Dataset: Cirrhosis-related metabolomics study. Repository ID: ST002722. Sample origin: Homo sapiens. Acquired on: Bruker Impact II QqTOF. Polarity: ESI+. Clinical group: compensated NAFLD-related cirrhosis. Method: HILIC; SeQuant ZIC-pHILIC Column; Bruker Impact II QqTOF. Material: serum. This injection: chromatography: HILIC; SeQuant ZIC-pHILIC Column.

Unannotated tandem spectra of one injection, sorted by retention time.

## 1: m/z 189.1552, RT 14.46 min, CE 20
+++ (> 25 %): 84.081

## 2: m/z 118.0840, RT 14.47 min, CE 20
+++ (> 25 %): 118.086

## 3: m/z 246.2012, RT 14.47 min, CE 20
+++ (> 25 %): 246.205

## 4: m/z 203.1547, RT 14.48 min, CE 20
+++ (> 25 %): 70.065,71.061,88.087,116.070
++ (5–25 %): 115.088,133.096,158.127

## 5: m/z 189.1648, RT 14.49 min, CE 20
+++ (> 25 %): 84.081,130.086

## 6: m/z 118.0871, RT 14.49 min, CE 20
+++ (> 25 %): 118.086

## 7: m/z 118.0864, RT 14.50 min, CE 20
+++ (> 25 %): 118.086

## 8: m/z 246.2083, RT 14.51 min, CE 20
+++ (> 25 %): 88.075,246.206

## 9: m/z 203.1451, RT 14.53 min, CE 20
+++ (> 25 %): 70.065,71.061,88.087,116.070
++ (5–25 %): 72.081,133.096,158.127,172.107

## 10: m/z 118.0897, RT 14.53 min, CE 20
+++ (> 25 %): 118.087

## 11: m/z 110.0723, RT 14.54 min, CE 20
+++ (> 25 %): 82.052

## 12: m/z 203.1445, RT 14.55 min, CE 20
+++ (> 25 %): 70.065,71.061,116.070
++ (5–25 %): 88.087,115.087,158.127,172.106

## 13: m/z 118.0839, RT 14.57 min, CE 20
+++ (> 25 %): 118.086

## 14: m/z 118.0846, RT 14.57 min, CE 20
+++ (> 25 %): 118.086

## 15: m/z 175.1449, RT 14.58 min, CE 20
+++ (> 25 %): 84.081

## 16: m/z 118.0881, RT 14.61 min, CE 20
+++ (> 25 %): 118.086

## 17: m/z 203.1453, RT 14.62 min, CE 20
+++ (> 25 %): 70.065,71.060,88.087,116.070

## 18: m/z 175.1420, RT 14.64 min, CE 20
+++ (> 25 %): 84.082

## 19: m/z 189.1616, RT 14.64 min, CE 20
+++ (> 25 %): 84.081,130.085,189.158

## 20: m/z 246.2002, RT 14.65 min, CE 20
+++ (> 25 %): 246.205

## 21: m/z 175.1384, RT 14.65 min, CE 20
+++ (> 25 %): 84.081

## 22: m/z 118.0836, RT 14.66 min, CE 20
+++ (> 25 %): 118.086

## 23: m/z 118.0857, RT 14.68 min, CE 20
+++ (> 25 %): 118.086

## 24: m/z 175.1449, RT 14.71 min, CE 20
+++ (> 25 %): 84.081

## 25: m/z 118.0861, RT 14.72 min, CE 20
+++ (> 25 %): 118.086

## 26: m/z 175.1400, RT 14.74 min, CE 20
+++ (> 25 %): 84.081,130.084
++ (5–25 %): 175.143

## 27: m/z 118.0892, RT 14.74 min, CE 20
+++ (> 25 %): 118.086

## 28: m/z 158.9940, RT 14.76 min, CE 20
+++ (> 25 %): 98.976

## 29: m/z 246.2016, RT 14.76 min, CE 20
+++ (> 25 %): 88.075

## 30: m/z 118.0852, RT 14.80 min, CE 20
+++ (> 25 %): 118.086

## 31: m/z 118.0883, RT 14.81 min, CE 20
+++ (> 25 %): 118.086

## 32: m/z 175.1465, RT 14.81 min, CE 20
+++ (> 25 %): 84.081,130.085

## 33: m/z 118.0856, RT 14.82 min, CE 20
+++ (> 25 %): 118.086

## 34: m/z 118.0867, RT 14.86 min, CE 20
+++ (> 25 %): 118.087

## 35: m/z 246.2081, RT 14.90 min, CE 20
+++ (> 25 %): 246.204

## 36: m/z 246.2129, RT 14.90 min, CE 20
+++ (> 25 %): 246.207

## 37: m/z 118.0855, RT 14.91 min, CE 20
+++ (> 25 %): 118.086

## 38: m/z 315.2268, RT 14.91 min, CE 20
+++ (> 25 %): 315.231

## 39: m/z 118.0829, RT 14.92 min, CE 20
+++ (> 25 %): 118.086

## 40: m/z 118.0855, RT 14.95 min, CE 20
+++ (> 25 %): 118.087
